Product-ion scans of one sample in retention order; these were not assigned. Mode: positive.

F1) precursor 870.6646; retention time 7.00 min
m/z = 812.613; 870.666; 184.073
int = 100; 20; 10

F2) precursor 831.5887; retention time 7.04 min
m/z = 773.624; 184.072; 506.360; 772.557; 744.554; 772.608; 772.474; 603.534; 185.078; 528.337
int = 100; 31; 10; 9; 7; 6; 4; 4; 4; 4

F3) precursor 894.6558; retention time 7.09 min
m/z = 836.614; 894.669; 184.073; 794.612; 763.589
int = 100; 26; 10; 6; 4

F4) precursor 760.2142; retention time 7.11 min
m/z = 184.073; 185.076; 742.627
int = 100; 10; 3

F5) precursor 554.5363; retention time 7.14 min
m/z = 536.530; 265.271; 264.269; 266.277; 554.544; 518.525; 283.284; 253.272; 534.521
int = 100; 39; 19; 18; 15; 11; 5; 4; 4

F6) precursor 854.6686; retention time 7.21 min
m/z = 796.618; 854.667; 753.564; 184.074; 752.557; 753.533; 392.293; 361.273
int = 100; 69; 18; 15; 9; 6; 4; 3

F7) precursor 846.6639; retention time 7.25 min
m/z = 788.615; 184.073
int = 100; 19

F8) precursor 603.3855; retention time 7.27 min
m/z = 603.380; 585.576; 88.114; 418.269; 335.168; 212.144
int = 100; 99; 96; 83; 50; 20

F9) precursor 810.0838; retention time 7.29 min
m/z = 184.073; 750.573; 751.525; 626.574; 627.536; 788.613; 808.582; 783.627; 807.644; 786.661
int = 100; 26; 22; 13; 13; 7; 7; 6; 6; 6

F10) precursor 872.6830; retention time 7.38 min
m/z = 814.629; 184.073
int = 100; 12

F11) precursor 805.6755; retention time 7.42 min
m/z = 805.669; 184.073; 747.609; 746.608; 795.633; 796.636; 773.650; 664.573; 185.077; 774.650
int = 100; 17; 3; 2; 1; 1; 1; 1; 1; 1

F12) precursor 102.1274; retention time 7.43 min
m/z = 102.130; 60.048; 60.084; 58.067; 74.100; 53.005; 72.082
int = 100; 32; 31; 5; 3; 1; 1

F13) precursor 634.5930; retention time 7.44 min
m/z = 313.274; 617.512; 599.500; 337.273; 339.289; 361.276; 335.258; 287.238; 269.225; 311.257
int = 100; 69; 68; 40; 32; 16; 12; 11; 7; 7

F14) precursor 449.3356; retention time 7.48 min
m/z = 449.336; 419.311; 59.064; 410.309; 162.947; 262.250; 419.814
int = 100; 84; 57; 21; 10; 5; 3

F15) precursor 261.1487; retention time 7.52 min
m/z = 158.994; 201.063; 98.976; 159.998; 201.109; 99.984; 141.042; 174.105; 160.035; 159.975
int = 100; 92; 72; 68; 40; 34; 27; 22; 22; 22

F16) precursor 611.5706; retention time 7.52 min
m/z = 576.505; 314.277; 313.274; 338.277; 337.274; 340.293; 339.290; 311.257; 312.262; 594.515
int = 100; 32; 29; 29; 22; 11; 10; 9; 9; 9

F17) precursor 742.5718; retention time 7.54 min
m/z = 742.568; 337.276; 406.310; 601.553; 579.543; 184.074; 601.524; 638.474; 689.501; 100.114
int = 100; 15; 11; 6; 5; 5; 3; 3; 3; 3

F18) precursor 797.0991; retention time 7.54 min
m/z = 737.541; 184.072; 613.565; 591.578; 738.558; 656.574; 738.584; 614.571; 737.580; 780.541
int = 100; 47; 37; 35; 33; 25; 22; 21; 21; 18

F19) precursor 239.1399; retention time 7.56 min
m/z = 239.141; 163.075; 197.091; 170.079; 84.085; 155.042; 105.035; 127.047; 155.054; 222.153
int = 100; 29; 28; 13; 12; 12; 11; 10; 6; 6

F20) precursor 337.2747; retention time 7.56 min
m/z = 337.273; 254.150; 236.141; 81.074; 95.090; 107.065; 236.162; 194.091; 191.159; 169.100
int = 100; 9; 7; 6; 6; 4; 4; 3; 3; 3

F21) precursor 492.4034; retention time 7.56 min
m/z = 102.129; 475.295; 492.405; 363.175; 307.115; 419.242; 419.218; 411.106; 391.273; 251.042
int = 100; 55; 47; 38; 14; 13; 12; 8; 6; 4

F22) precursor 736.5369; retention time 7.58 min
m/z = 736.547; 369.358; 491.374; 431.282; 701.579; 185.079; 547.476; 74.102; 719.570; 358.974
int = 100; 12; 11; 8; 6; 5; 5; 4; 2; 2

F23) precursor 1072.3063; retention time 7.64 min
m/z = 1072.303; 355.070; 371.099; 1037.267; 429.093; 445.118; 503.099; 341.018; 519.133; 281.049
int = 100; 17; 16; 14; 12; 11; 7; 5; 4; 3

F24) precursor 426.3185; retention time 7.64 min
m/z = 426.319; 264.265; 162.949; 417.313; 222.020; 383.169; 86.102; 118.920; 88.113; 184.075
int = 100; 12; 11; 11; 7; 2; 2; 2; 1; 1

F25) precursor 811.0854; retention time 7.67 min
m/z = 751.577; 627.587; 184.073; 626.586; 750.581; 752.590; 628.599
int = 100; 62; 11; 9; 9; 8; 4

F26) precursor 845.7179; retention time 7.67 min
m/z = 787.666; 845.719; 184.074
int = 100; 19; 18

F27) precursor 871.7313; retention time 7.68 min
m/z = 813.682; 871.729; 184.074; 811.653
int = 100; 17; 17; 3

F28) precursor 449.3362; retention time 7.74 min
m/z = 449.335; 59.064; 419.316; 419.342; 418.844; 410.332; 283.211
int = 100; 66; 6; 6; 4; 4; 2

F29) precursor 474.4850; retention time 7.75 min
m/z = 474.487; 107.070; 275.256; 457.464; 414.314; 289.270; 343.188; 89.064; 414.279
int = 100; 33; 24; 18; 13; 10; 6; 6; 4

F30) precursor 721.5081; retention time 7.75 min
m/z = 721.504; 580.539; 59.063; 606.565; 579.531; 185.076
int = 100; 31; 4; 2; 2; 1

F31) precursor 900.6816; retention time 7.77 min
m/z = 900.677; 813.679; 184.074; 842.662; 841.591
int = 100; 38; 14; 6; 1

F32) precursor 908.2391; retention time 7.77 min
m/z = 908.232; 850.660; 371.102; 355.069; 445.115; 429.089; 281.050; 341.015; 519.140; 266.998
int = 100; 33; 27; 23; 14; 13; 8; 7; 5; 4

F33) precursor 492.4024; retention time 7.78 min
m/z = 102.129; 475.289; 419.235; 363.172; 251.043; 475.320; 363.180; 426.322; 369.021; 419.251
int = 100; 48; 23; 19; 13; 13; 9; 8; 7; 6

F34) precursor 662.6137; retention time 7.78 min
m/z = 645.542; 627.532; 339.289; 363.288; 289.252; 337.273; 365.305; 644.598; 271.239; 626.592
int = 100; 97; 92; 74; 15; 13; 11; 11; 5; 3

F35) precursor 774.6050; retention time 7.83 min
m/z = 774.615; 633.581; 184.074
int = 100; 74; 11

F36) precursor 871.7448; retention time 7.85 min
m/z = 813.681; 184.073
int = 100; 14

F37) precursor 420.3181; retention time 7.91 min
m/z = 420.316; 411.315; 162.946; 313.007; 325.039; 264.267; 403.150; 297.007; 362.380; 250.253
int = 100; 29; 18; 16; 15; 11; 9; 8; 7; 6

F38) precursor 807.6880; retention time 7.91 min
m/z = 807.687; 748.611; 624.626; 388.293; 387.291; 748.498; 184.072; 666.585; 748.557; 360.263
int = 100; 20; 7; 2; 1; 1; 1; 1; 1; 1

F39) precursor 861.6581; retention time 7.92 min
m/z = 803.689; 861.660; 184.073; 802.592; 802.687; 823.659; 831.644; 185.077; 764.593
int = 100; 99; 15; 12; 12; 10; 7; 3; 3

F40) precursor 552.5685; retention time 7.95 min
m/z = 552.566; 534.557; 268.300; 284.294; 264.268; 535.548; 535.514; 286.310; 369.357; 282.280
int = 100; 33; 26; 7; 7; 5; 4; 4; 3; 2

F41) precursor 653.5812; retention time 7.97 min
m/z = 653.577; 59.063; 576.566; 635.600; 603.528; 577.574; 339.292; 338.277; 618.548; 594.593
int = 100; 30; 11; 8; 6; 5; 5; 5; 4; 4

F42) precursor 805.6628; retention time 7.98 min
m/z = 184.074; 414.269; 415.271; 413.265; 185.078; 143.155; 745.492; 186.078; 643.512; 762.545
int = 100; 73; 46; 42; 33; 30; 30; 26; 25; 24

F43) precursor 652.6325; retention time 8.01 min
m/z = 652.627; 355.281; 643.530; 634.606; 616.593; 617.550; 617.581; 379.280; 643.510; 59.062
int = 100; 15; 14; 11; 11; 10; 8; 7; 6; 6

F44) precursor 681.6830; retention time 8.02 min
m/z = 664.456; 552.329; 59.064; 608.392; 681.687; 496.262; 60.084; 88.115; 607.377; 60.067
int = 100; 24; 24; 23; 15; 13; 7; 5; 4; 3

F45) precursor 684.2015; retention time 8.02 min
m/z = 684.202; 429.089; 341.017; 355.069; 221.084; 281.052; 207.033; 267.001; 400.987; 147.066
int = 100; 29; 19; 13; 5; 3; 3; 3; 2; 2

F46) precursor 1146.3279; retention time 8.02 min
m/z = 1146.323; 355.070; 1111.284; 429.089; 371.102; 445.122; 281.055; 503.107; 341.021; 834.636
int = 100; 14; 12; 12; 11; 7; 5; 5; 4; 3

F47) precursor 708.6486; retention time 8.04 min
m/z = 88.113; 708.652; 603.585; 663.454; 607.385; 89.116; 690.510; 621.612; 495.255; 593.524
int = 100; 85; 19; 17; 12; 7; 6; 6; 5; 4

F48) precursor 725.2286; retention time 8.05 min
m/z = 643.517; 725.228; 413.253; 59.064; 361.277
int = 100; 89; 14; 7; 7

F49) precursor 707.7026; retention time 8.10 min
m/z = 88.113; 630.537; 620.608; 184.071; 672.595; 629.525; 672.675; 648.563; 690.587; 602.585
int = 100; 80; 51; 44; 30; 29; 24; 23; 22; 22

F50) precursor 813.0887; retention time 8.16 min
m/z = 184.073; 750.509; 185.079; 809.653
int = 100; 11; 9; 4

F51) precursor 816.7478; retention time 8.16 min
m/z = 184.073; 185.076; 798.693; 814.092; 125.000
int = 100; 39; 19; 9; 6

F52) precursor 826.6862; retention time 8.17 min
m/z = 815.698; 778.604; 184.073; 654.613; 816.705
int = 100; 28; 26; 11; 6

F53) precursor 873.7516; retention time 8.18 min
m/z = 815.698; 873.750; 184.073
int = 100; 18; 15

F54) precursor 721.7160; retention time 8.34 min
m/z = 721.717; 88.113; 616.602; 604.604; 580.535; 634.607; 264.265; 604.583; 630.620; 622.617
int = 100; 21; 17; 11; 7; 7; 5; 4; 4; 3

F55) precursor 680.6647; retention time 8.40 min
m/z = 680.663; 59.063; 663.451; 463.379; 383.315; 519.438; 604.602; 607.390; 662.639; 551.325
int = 100; 16; 8; 7; 6; 5; 5; 3; 2; 2

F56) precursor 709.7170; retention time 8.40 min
m/z = 709.715; 88.114; 604.600; 622.611; 264.268; 586.588
int = 100; 41; 22; 9; 5; 2

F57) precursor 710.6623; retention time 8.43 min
m/z = 88.114; 605.605; 623.616; 89.117; 604.601; 264.268; 666.576; 265.269; 622.597; 236.233
int = 100; 47; 19; 14; 8; 5; 4; 4; 4; 4

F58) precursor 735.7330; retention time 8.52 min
m/z = 735.731; 88.114; 630.617; 648.626; 262.253; 612.602; 618.615
int = 100; 35; 24; 10; 3; 2; 2

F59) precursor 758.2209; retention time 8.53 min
m/z = 758.220; 281.050; 503.107; 341.019; 429.087; 355.070; 415.035; 221.084; 184.074; 207.032
int = 100; 16; 12; 8; 8; 5; 5; 4; 3; 2

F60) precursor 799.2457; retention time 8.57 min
m/z = 799.237; 391.282; 184.072; 59.061; 392.288; 149.019; 695.628; 149.030; 391.303
int = 100; 41; 24; 16; 9; 5; 4; 4; 3

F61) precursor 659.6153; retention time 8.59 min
m/z = 441.384; 442.387; 440.382; 439.378; 183.173; 184.177
int = 100; 92; 57; 13; 3; 3

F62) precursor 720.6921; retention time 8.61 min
m/z = 720.698; 579.534; 661.534; 619.619; 662.537; 618.605; 369.353; 601.612; 184.074; 633.639
int = 100; 46; 41; 36; 25; 13; 11; 10; 9; 6

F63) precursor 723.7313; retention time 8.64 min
m/z = 723.732; 88.114; 618.617; 636.628; 264.269; 370.354; 369.353; 600.610
int = 100; 38; 26; 10; 5; 2; 2; 2

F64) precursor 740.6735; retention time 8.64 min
m/z = 740.669; 658.606; 102.129; 282.279; 361.275; 101.109; 100.112; 59.064
int = 100; 47; 44; 11; 7; 4; 2; 2

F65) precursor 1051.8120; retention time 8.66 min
m/z = 661.536; 1051.810; 413.267; 660.617
int = 100; 67; 29; 4

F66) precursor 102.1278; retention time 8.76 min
m/z = 102.130; 60.048; 60.085; 58.068; 74.098; 72.083; 57.075
int = 100; 36; 33; 13; 12; 3; 1

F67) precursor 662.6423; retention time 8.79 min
m/z = 662.633; 644.633; 262.254; 626.622; 280.264; 276.266
int = 100; 81; 21; 6; 3; 3

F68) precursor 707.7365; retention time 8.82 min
m/z = 707.735; 88.114; 608.634; 690.726; 672.598; 620.635; 524.476; 630.534; 590.623; 632.631
int = 100; 21; 17; 15; 10; 8; 8; 6; 4; 4

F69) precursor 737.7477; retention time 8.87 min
m/z = 737.745; 88.113; 632.632; 650.643; 264.268; 614.620
int = 100; 57; 42; 17; 8; 3

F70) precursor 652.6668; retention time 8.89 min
m/z = 634.639; 265.271; 264.268; 616.628; 266.275; 283.282
int = 100; 20; 11; 11; 8; 3

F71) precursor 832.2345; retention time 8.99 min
m/z = 832.240; 355.070; 281.052; 221.085; 503.106; 429.090; 341.019; 415.037; 184.073; 577.125
int = 100; 22; 7; 4; 4; 4; 3; 2; 2; 2

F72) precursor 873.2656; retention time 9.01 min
m/z = 873.265; 786.597; 184.073; 689.578; 59.063; 856.735; 760.240; 690.554; 786.693; 758.582
int = 100; 31; 5; 5; 4; 2; 2; 2; 1; 1

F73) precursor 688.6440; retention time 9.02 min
m/z = 470.419; 471.422; 469.415; 442.386; 441.385; 443.391; 468.413; 467.410; 439.378; 440.379
int = 100; 79; 79; 57; 41; 31; 27; 18; 14; 12

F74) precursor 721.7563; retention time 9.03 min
m/z = 721.752; 88.113; 634.649; 689.564; 686.613; 580.546; 423.386; 451.204; 580.522; 704.681
int = 100; 24; 18; 15; 12; 10; 6; 6; 6; 5

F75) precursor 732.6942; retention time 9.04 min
m/z = 732.696; 88.112; 184.072; 371.350; 697.606; 672.607; 674.641; 673.616; 547.322; 664.656
int = 100; 14; 7; 2; 2; 2; 2; 2; 2; 2

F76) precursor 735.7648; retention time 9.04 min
m/z = 576.504; 575.500; 462.365; 438.364; 461.364; 437.356; 675.602; 735.759; 718.603; 634.646
int = 100; 25; 23; 15; 13; 9; 6; 6; 4; 4

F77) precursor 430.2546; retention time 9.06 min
m/z = 430.260; 88.113; 102.130; 166.090; 309.924; 165.094; 262.984
int = 100; 42; 42; 21; 9; 8; 2

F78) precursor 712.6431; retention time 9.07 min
m/z = 712.640; 495.432; 494.426; 441.383; 440.382; 493.425; 523.456; 439.376; 412.354; 522.463
int = 100; 15; 13; 4; 4; 3; 3; 2; 2; 1

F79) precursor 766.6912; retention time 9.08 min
m/z = 679.561; 766.686; 100.113; 102.128; 566.428; 764.158; 184.071
int = 100; 70; 9; 7; 3; 3; 3

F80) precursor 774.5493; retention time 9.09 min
m/z = 689.566; 774.545; 184.073; 757.618; 716.607; 756.558; 467.422; 715.469; 756.677; 730.560
int = 100; 97; 17; 13; 7; 7; 7; 5; 4; 4

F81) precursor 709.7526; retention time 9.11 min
m/z = 709.751; 88.113; 646.651; 674.612; 664.658; 622.646; 264.268; 370.356; 371.361; 340.294
int = 100; 26; 26; 17; 13; 8; 5; 5; 5; 4

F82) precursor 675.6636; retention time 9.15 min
m/z = 640.626; 360.352; 675.664
int = 100; 29; 10

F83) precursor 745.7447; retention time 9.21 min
m/z = 745.739; 88.114; 88.076
int = 100; 65; 2

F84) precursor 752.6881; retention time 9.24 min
m/z = 752.685; 88.114; 717.604; 369.348
int = 100; 24; 2; 1

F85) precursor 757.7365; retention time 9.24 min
m/z = 757.744; 697.589; 100.113; 337.245; 338.245; 184.072; 696.590; 282.279; 669.532; 398.299
int = 100; 30; 26; 10; 9; 5; 3; 2; 2; 1

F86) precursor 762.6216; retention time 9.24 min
m/z = 465.393; 680.620; 545.456; 601.518; 463.377; 491.410; 573.487; 519.441; 745.631; 517.427
int = 100; 57; 56; 52; 41; 39; 37; 29; 20; 13

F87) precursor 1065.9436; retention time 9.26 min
m/z = 391.284; 640.636; 1065.940; 1048.842; 675.673; 282.273; 279.164; 1062.514; 669.641; 149.020
int = 100; 63; 56; 41; 24; 21; 21; 18; 18; 16

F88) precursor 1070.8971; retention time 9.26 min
m/z = 413.265; 680.623; 969.836; 184.076; 430.286; 635.544; 402.244; 680.670; 663.439
int = 100; 97; 9; 7; 6; 5; 4; 4; 4

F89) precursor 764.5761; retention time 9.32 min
m/z = 764.577; 579.535; 547.465; 519.432; 468.412; 102.128; 469.414; 546.466; 467.411; 577.513
int = 100; 33; 16; 13; 13; 12; 11; 10; 9; 8

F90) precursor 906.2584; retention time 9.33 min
m/z = 906.254; 429.087; 355.070; 341.019; 281.050; 221.083; 266.997; 415.039; 503.108; 400.980
int = 100; 18; 11; 5; 4; 3; 2; 2; 1; 1

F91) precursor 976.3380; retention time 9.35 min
m/z = 976.338; 88.114; 911.484; 916.647; 894.724; 916.594; 809.575
int = 100; 19; 15; 6; 5; 2; 1

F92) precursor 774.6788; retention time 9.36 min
m/z = 774.669; 88.114; 184.074; 717.589; 522.521; 717.613; 561.483; 756.710; 689.568; 756.538
int = 100; 10; 5; 5; 4; 4; 3; 3; 2; 2

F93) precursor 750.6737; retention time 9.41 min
m/z = 750.670; 88.113; 549.489; 493.426; 550.558; 477.390; 495.439; 732.714; 522.527; 467.412
int = 100; 19; 3; 3; 2; 2; 2; 2; 2; 2

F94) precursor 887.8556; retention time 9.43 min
m/z = 575.492; 574.488; 576.496; 887.843; 870.728; 870.704; 819.648; 602.524; 827.701; 88.112
int = 100; 76; 76; 69; 44; 42; 18; 17; 14; 14

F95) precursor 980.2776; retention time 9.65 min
m/z = 980.275; 963.729; 429.089; 503.106; 281.052; 355.071; 341.017; 898.702; 221.086; 822.672
int = 100; 13; 11; 10; 8; 7; 5; 3; 3; 2

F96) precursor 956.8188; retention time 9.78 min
m/z = 956.809; 874.695; 798.662; 898.693; 88.113; 873.703
int = 100; 69; 8; 6; 5; 2

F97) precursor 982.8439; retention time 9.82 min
m/z = 900.702; 982.830; 924.714; 965.732; 824.679; 88.113; 899.704; 897.690; 947.821
int = 100; 83; 13; 10; 8; 5; 5; 4; 3

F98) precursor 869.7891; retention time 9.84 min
m/z = 852.716; 548.476; 576.507; 572.476; 547.473; 574.492; 596.476; 575.504; 598.491; 571.472
int = 100; 87; 72; 57; 54; 54; 53; 40; 30; 29

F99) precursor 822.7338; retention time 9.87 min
m/z = 822.733; 523.460; 524.464; 522.451; 604.526; 525.466; 605.529; 549.474; 521.447; 548.471
int = 100; 12; 10; 10; 7; 6; 6; 5; 5; 5

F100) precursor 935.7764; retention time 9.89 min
m/z = 935.778; 850.698; 59.063
int = 100; 52; 4

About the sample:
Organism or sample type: Homo sapiens
Study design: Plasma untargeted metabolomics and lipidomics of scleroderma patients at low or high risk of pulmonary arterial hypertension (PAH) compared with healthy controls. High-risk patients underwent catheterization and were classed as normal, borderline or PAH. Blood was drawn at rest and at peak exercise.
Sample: method: reversed-phase LC-MS, positive mode, QTOF; material: plasma; treatment: peak exercise; clinical group: scleroderma, low risk of PAH
Project: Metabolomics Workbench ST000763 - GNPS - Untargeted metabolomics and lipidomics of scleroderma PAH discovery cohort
